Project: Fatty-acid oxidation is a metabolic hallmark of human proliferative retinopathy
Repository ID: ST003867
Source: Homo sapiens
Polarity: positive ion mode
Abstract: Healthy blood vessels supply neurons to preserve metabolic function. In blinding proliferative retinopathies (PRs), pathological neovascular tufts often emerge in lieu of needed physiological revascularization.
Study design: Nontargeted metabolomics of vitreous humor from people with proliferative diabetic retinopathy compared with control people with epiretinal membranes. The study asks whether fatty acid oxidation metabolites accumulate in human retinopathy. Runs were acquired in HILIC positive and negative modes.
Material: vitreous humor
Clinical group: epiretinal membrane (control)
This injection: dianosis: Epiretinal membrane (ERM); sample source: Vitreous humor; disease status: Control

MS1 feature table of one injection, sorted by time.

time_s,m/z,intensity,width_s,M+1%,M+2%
520,423.955,4.8e5,4,-,-
520,310.975,4.3e5,3,-,-
520,268.014,4.2e5,5,20,-
520,83.015,3.5e5,5,-,-
520,400.939,3.1e5,4,-,-
520,170.047,3.0e5,7,-,-
520,288.956,2.9e5,4,-,-
520,425.952,2.7e5,4,38,-
520,287.959,2.7e5,4,-,-
520,281.979,2.1e5,3,-,-
520,151.246,1.9e5,6,-,-
520,165.051,1.7e5,5,-,-
520,382.928,1.6e5,4,-,-
520,94.544,1.6e5,5,-,-
520,401.939,1.5e5,4,-,-
520,402.936,1.5e5,4,-,-
520,316.951,1.5e5,4,-,-
520,332.964,1.3e5,3,-,-
520,405.957,1.3e5,6,-,-
520,271.946,1.2e5,3,-,-
520,215.089,1.1e5,16,-,-
520,150.826,1.1e5,6,-,-
520,289.957,9.9e4,3,-,-
520,384.938,8.6e4,3,-,-
520,71.029,8.2e4,4,-,-
520,372.944,7.9e4,3,-,-
520,263.982,7.8e4,5,-,-
520,291.976,6.9e5,6,27,-
520,200.973,5.1e5,5,22,30
520,355.980,4.4e5,4,-,-
520,146.030,4.3e5,5,-,-
520,141.051,4.1e5,5,-,-
520,268.961,4.1e5,7,-,-
520,240.953,4.0e5,4,-,-
520,270.946,3.6e5,4,-,-
520,218.984,3.6e5,4,-,-
520,269.949,3.4e5,4,-,-
520,424.956,3.0e5,4,-,-
520,277.073,2.4e5,5,-,-
520,327.985,2.1e5,4,34,43
